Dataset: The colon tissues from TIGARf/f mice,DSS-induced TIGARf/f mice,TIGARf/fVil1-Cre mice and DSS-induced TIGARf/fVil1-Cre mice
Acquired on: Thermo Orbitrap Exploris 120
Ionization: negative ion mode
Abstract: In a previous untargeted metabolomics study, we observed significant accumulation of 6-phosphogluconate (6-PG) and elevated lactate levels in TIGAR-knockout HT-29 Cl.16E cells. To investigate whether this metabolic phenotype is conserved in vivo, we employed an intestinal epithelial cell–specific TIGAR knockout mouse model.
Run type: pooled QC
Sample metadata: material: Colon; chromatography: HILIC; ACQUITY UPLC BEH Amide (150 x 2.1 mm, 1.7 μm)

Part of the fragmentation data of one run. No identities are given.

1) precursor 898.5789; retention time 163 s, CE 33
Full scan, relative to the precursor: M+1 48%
59.0138 : 0.77, 61.9886 : 0.08, 116.9283 : 0.08, 116.9728 : 0.13, 141.0169 : 1.00, 142.0197 : 0.02, 143.9907 : 0.02, 181.9725 : 0.01, 201.0693 : 0.02, 202.0788 : 0.46, 203.0863 : 0.22, 279.2315 : 0.02, 388.1186 : 0.01, 652.5104 : 0.02.

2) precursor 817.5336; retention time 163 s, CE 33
59.0139 : 0.36, 60.0173 : 0.02, 61.9884 : 0.96, 78.9591 : 0.17, 168.0432 : 0.08, 202.0788 : 0.51, 203.0867 : 0.27, 224.0703 : 0.04, 253.2178 : 0.13, 254.2220 : 0.07, 255.2329 : 0.42, 256.2367 : 0.23, 279.2332 : 0.98, 280.2365 : 0.58, 281.2484 : 0.16, 282.2527 : 0.08, 303.2328 : 0.03, 304.2377 : 0.03, 480.3102 : 0.03, 481.3159 : 0.03, 742.5399 : 0.06, 743.5432 : 1.00, 767.5381 : 0.08.

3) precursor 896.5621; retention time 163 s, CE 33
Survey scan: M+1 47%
59.0139 : 0.89, 61.9885 : 0.09, 116.9731 : 0.07, 141.0170 : 0.99, 202.0788 : 1.00, 203.0868 : 0.52, 388.8528 : 0.03.

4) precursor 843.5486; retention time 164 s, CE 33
59.0138 : 0.09, 61.9884 : 1.00, 78.9592 : 0.06, 168.0437 : 0.02, 201.0720 : 0.01, 202.0788 : 0.27, 203.0868 : 0.17, 224.0699 : 0.01, 255.2330 : 0.07, 256.2370 : 0.03, 279.2330 : 0.15, 280.2361 : 0.08, 281.2482 : 0.09, 282.2518 : 0.05, 303.2339 : 0.02, 304.2367 : 0.02, 305.2485 : 0.12, 306.2521 : 0.09, 480.3143 : 0.01, 607.5637 : 0.01, 724.8199 : 0.01, 768.5552 : 0.01, 769.5572 : 0.24.

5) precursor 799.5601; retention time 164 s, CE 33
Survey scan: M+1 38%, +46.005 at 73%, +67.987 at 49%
53.0515 : 0.03, 61.9884 : 0.05, 65.9198 : 0.03, 78.9592 : 0.05, 167.1428 : 0.03, 168.0444 : 0.04, 202.0545 : 0.05, 202.0788 : 1.00, 203.0864 : 0.55, 253.2177 : 0.05, 255.2336 : 0.17, 279.2335 : 0.35, 281.2491 : 0.08, 742.5445 : 0.20, 799.5571 : 0.60.

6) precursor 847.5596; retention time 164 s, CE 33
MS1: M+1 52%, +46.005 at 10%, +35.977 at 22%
61.9884 : 0.38, 116.9284 : 0.03, 116.9730 : 0.04, 201.0277 : 0.03, 202.0788 : 1.00, 203.0863 : 0.51, 255.2319 : 0.03, 303.2331 : 0.05, 368.6760 : 0.03, 374.4388 : 0.02, 790.5421 : 0.05, 847.5652 : 0.21.

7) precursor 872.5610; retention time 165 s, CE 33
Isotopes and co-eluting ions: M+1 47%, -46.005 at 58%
59.0138 : 0.76, 61.9884 : 0.34, 71.0652 : 0.03, 116.9289 : 0.07, 116.9726 : 0.10, 141.0169 : 0.77, 145.0723 : 0.03, 202.0788 : 1.00, 203.0864 : 0.57, 518.2266 : 0.03, 518.3237 : 0.03, 737.2590 : 0.03, 811.8336 : 0.03.

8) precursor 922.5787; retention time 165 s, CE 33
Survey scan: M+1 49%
59.0138 : 0.85, 61.9887 : 0.04, 116.9290 : 0.04, 116.9728 : 0.04, 141.0170 : 1.00, 143.9926 : 0.01, 201.0712 : 0.03, 202.0788 : 0.56, 203.0865 : 0.27, 303.2322 : 0.04, 361.9947 : 0.01, 837.1398 : 0.02.

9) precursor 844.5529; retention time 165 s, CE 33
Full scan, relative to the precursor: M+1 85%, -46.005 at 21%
59.0137 : 0.15, 61.9883 : 1.00, 78.9591 : 0.06, 141.0172 : 0.08, 168.0423 : 0.04, 202.0788 : 0.72, 203.0859 : 0.37, 253.2171 : 0.02, 255.2331 : 0.04, 279.2325 : 0.17, 280.2336 : 0.04, 281.2483 : 0.22, 283.2637 : 0.09, 303.2336 : 0.03, 305.2490 : 0.08, 306.2523 : 0.04, 307.2629 : 0.02, 340.6696 : 0.02, 398.8009 : 0.02, 722.5241 : 0.02, 770.5652 : 0.22, 794.5736 : 0.03, 844.5635 : 0.35.

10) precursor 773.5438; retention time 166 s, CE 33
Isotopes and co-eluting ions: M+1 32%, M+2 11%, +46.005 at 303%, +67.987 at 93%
61.9883 : 0.05, 201.0700 : 0.05, 202.0788 : 1.00, 202.1029 : 0.04, 203.0861 : 0.57, 253.2176 : 0.11, 255.2327 : 0.07, 306.8697 : 0.03, 530.3482 : 0.03, 607.5229 : 0.03, 716.5200 : 0.07, 773.5403 : 0.33.

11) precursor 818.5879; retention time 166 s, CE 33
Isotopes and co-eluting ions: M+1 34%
59.0139 : 0.06, 61.9883 : 1.00, 78.9591 : 0.03, 201.0713 : 0.02, 202.0587 : 0.01, 202.0788 : 0.44, 203.0864 : 0.22, 255.2326 : 0.12, 256.2378 : 0.06, 279.2337 : 0.05, 280.2362 : 0.03, 281.2485 : 0.13, 282.2512 : 0.09, 304.2364 : 0.02, 545.0277 : 0.01, 745.5546 : 0.15, 767.5373 : 0.03, 769.5570 : 0.02.

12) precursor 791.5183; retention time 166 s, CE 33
59.0138 : 0.24, 61.9883 : 0.92, 78.9592 : 0.11, 168.0432 : 0.05, 202.0788 : 1.00, 202.1031 : 0.03, 203.0865 : 0.50, 227.2023 : 0.07, 228.2053 : 0.04, 253.2172 : 0.52, 254.2208 : 0.29, 255.2329 : 0.38, 256.2363 : 0.24, 279.2342 : 0.08, 280.2357 : 0.05, 281.2495 : 0.07, 282.2531 : 0.04, 591.3904 : 0.03, 716.5165 : 0.05, 717.5256 : 0.58, 741.5275 : 0.05.

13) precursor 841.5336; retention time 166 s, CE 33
59.0138 : 0.44, 61.9883 : 0.38, 70.0408 : 0.02, 78.9591 : 0.21, 152.9960 : 0.02, 153.8173 : 0.02, 168.0430 : 0.08, 201.0701 : 0.05, 202.0788 : 0.59, 203.0862 : 0.29, 224.0692 : 0.07, 253.2166 : 0.05, 254.2226 : 0.03, 255.2328 : 0.45, 256.2360 : 0.24, 259.2437 : 0.07, 260.2469 : 0.04, 279.2329 : 0.19, 280.2355 : 0.12, 281.2479 : 0.02, 294.8394 : 0.02, 303.2328 : 0.61, 304.2361 : 0.48, 305.2471 : 0.13, 306.2517 : 0.06, 480.3113 : 0.02, 481.3129 : 0.04, 766.5330 : 0.07, 767.5415 : 1.00, 767.7225 : 0.04.

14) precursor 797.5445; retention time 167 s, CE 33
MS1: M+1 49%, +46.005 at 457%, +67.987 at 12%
61.9886 : 0.06, 72.9203 : 0.03, 202.0788 : 1.00, 203.0860 : 0.56, 279.2324 : 0.08, 740.5223 : 0.07, 797.5442 : 0.25.

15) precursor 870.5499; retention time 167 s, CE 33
59.0138 : 0.74, 61.9883 : 0.40, 94.8738 : 0.04, 141.0170 : 0.86, 201.0711 : 0.04, 202.0788 : 1.00, 203.0864 : 0.49, 255.2315 : 0.04, 279.2318 : 0.07, 283.2658 : 0.04, 305.2504 : 0.11, 352.7166 : 0.04, 618.6995 : 0.04, 717.3598 : 0.04, 796.5749 : 0.08, 835.1129 : 0.04.

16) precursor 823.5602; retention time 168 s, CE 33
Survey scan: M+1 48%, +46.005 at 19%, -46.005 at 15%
61.9885 : 0.13, 135.9147 : 0.03, 202.0541 : 0.04, 202.0788 : 1.00, 202.1031 : 0.04, 203.0864 : 0.50, 255.2330 : 0.09, 279.2338 : 0.05, 303.2325 : 0.22, 305.2507 : 0.04, 766.5343 : 0.20, 823.5618 : 0.50.

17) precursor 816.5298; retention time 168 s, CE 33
59.0139 : 0.24, 61.9884 : 0.06, 78.9590 : 0.10, 168.0432 : 0.06, 201.0701 : 0.01, 202.0788 : 0.22, 203.0862 : 0.12, 224.0693 : 0.03, 253.2170 : 0.12, 254.2239 : 0.01, 255.2331 : 0.49, 277.2179 : 0.01, 279.2011 : 0.01, 279.2330 : 1.00, 280.2373 : 0.02, 281.2485 : 0.14, 303.2329 : 0.10, 305.2491 : 0.02, 480.3094 : 0.03, 742.5385 : 0.71, 757.5038 : 0.01, 766.5385 : 0.11.

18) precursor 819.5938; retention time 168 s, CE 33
59.0140 : 0.06, 61.9884 : 1.00, 78.9592 : 0.05, 202.0788 : 0.38, 203.0866 : 0.22, 224.1104 : 0.01, 255.2346 : 0.11, 256.2359 : 0.06, 270.0267 : 0.02, 279.2337 : 0.04, 280.2375 : 0.03, 281.2481 : 0.15, 282.2518 : 0.11, 304.2377 : 0.02, 305.2476 : 0.02, 306.2513 : 0.02, 530.1675 : 0.02, 744.5535 : 0.02, 745.5540 : 0.13, 767.5403 : 0.03, 769.5505 : 0.02.

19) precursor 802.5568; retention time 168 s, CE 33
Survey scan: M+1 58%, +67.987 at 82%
54.0205 : 0.03, 59.0138 : 0.16, 61.9887 : 0.05, 78.9590 : 0.08, 202.0788 : 1.00, 203.0867 : 0.52, 241.2181 : 0.13, 253.2180 : 0.07, 255.2345 : 0.06, 267.2317 : 0.03, 279.2330 : 0.34, 281.2504 : 0.05, 303.2328 : 0.04, 433.7331 : 0.03, 728.5282 : 0.29, 742.5275 : 0.04, 802.5625 : 0.25.

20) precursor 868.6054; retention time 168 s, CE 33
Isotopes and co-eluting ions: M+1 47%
59.0139 : 0.24, 61.9884 : 0.25, 78.9592 : 0.09, 141.0172 : 0.12, 182.8129 : 0.04, 189.9011 : 0.04, 202.0788 : 1.00, 203.0864 : 0.57, 255.2329 : 0.07, 279.2330 : 0.14, 281.2474 : 0.17, 283.2654 : 0.07, 303.2328 : 0.22, 304.2392 : 0.04, 305.2489 : 0.37, 307.2629 : 0.05, 331.2645 : 0.09, 742.1624 : 0.05, 794.5649 : 0.31.

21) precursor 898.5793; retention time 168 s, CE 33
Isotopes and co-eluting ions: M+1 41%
57.0868 : 0.02, 59.0138 : 0.83, 61.9884 : 0.09, 70.9956 : 0.03, 116.9282 : 0.12, 116.9724 : 0.22, 141.0168 : 1.00, 143.9901 : 0.03, 202.0788 : 0.75, 202.1027 : 0.04, 203.0857 : 0.41, 298.2566 : 0.02.

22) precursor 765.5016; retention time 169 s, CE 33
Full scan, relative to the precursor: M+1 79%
61.9883 : 0.47, 78.9592 : 0.06, 126.9125 : 0.03, 171.1567 : 0.03, 202.0788 : 1.00, 203.0867 : 0.45, 211.0632 : 0.03, 227.2015 : 0.11, 253.2176 : 0.08, 254.2215 : 0.04, 255.2331 : 0.06, 256.2362 : 0.05, 281.2500 : 0.04, 303.2346 : 0.17, 304.2367 : 0.08, 691.5110 : 0.10, 715.5055 : 0.07.

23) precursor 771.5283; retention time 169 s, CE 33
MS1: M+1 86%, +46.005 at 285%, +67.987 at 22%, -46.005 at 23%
61.9885 : 0.06, 201.0702 : 0.05, 202.0788 : 1.00, 203.0866 : 0.55, 253.2192 : 0.07, 279.2331 : 0.07, 588.9804 : 0.04, 711.9229 : 0.03, 714.5017 : 0.08, 771.5281 : 0.25.

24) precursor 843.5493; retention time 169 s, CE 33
59.0138 : 0.13, 61.9283 : 0.01, 61.9883 : 1.00, 78.9591 : 0.06, 168.0441 : 0.02, 202.0788 : 0.35, 203.0866 : 0.19, 224.0702 : 0.01, 255.2332 : 0.08, 256.2359 : 0.03, 268.2272 : 0.01, 279.2327 : 0.15, 280.2358 : 0.10, 281.2487 : 0.10, 282.2526 : 0.06, 303.2334 : 0.01, 304.2343 : 0.02, 305.2481 : 0.14, 306.2522 : 0.12, 768.5475 : 0.02, 769.5581 : 0.30.

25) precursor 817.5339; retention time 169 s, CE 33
59.0138 : 0.39, 61.9883 : 0.98, 78.9591 : 0.16, 98.9617 : 0.03, 168.0430 : 0.08, 201.0707 : 0.04, 202.0587 : 0.02, 202.0788 : 0.93, 203.0867 : 0.43, 224.0694 : 0.04, 235.9159 : 0.03, 253.2177 : 0.15, 254.2212 : 0.04, 255.2327 : 0.53, 256.2369 : 0.31, 279.2328 : 0.94, 280.2363 : 0.63, 281.2469 : 0.14, 282.2512 : 0.10, 303.2324 : 0.06, 304.2410 : 0.03, 306.2484 : 0.04, 480.3073 : 0.06, 658.6277 : 0.03, 742.5425 : 0.09, 743.5408 : 1.00, 767.5467 : 0.13.

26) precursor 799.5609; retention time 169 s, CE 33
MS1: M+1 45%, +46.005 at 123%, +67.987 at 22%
61.9883 : 0.06, 201.0708 : 0.04, 202.0788 : 1.00, 203.0863 : 0.48, 255.2340 : 0.09, 279.2323 : 0.15, 281.2499 : 0.06, 442.2047 : 0.03, 480.3070 : 0.03, 742.5396 : 0.09, 799.5621 : 0.36.

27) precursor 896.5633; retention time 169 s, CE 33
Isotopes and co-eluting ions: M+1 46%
59.0138 : 0.66, 61.9883 : 0.09, 112.9990 : 0.10, 116.9725 : 0.06, 141.0168 : 0.58, 202.0565 : 0.06, 202.0788 : 1.00, 203.0864 : 0.56, 550.8143 : 0.04, 770.9587 : 0.04.

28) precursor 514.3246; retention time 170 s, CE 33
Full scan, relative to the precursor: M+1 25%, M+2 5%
61.9884 : 1.00, 202.0788 : 0.11, 203.0865 : 0.06, 514.3245 : 0.25.

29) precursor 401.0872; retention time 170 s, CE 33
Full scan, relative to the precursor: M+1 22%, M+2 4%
52.8997 : 0.02, 59.0138 : 0.14, 61.9884 : 0.02, 121.0296 : 0.98, 141.0175 : 0.02, 174.9922 : 0.03, 181.0662 : 0.04, 194.9815 : 0.03, 201.0711 : 0.02, 202.0788 : 0.44, 203.0864 : 0.21, 217.0032 : 0.18, 225.0547 : 0.07, 236.9693 : 0.03, 274.9369 : 0.01, 313.0720 : 0.40, 357.0620 : 0.09, 401.0874 : 1.00.

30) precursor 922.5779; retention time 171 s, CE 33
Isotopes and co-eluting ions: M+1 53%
50.0068 : 0.03, 59.0139 : 0.71, 61.9886 : 0.06, 141.0170 : 1.00, 169.8378 : 0.03, 201.0699 : 0.05, 202.0583 : 0.02, 202.0788 : 0.88, 203.0862 : 0.43, 208.1142 : 0.02, 217.0011 : 0.04, 269.7234 : 0.03, 295.8118 : 0.03, 377.1451 : 0.03, 426.5157 : 0.03, 607.5468 : 0.03, 612.1407 : 0.03, 772.8860 : 0.02.
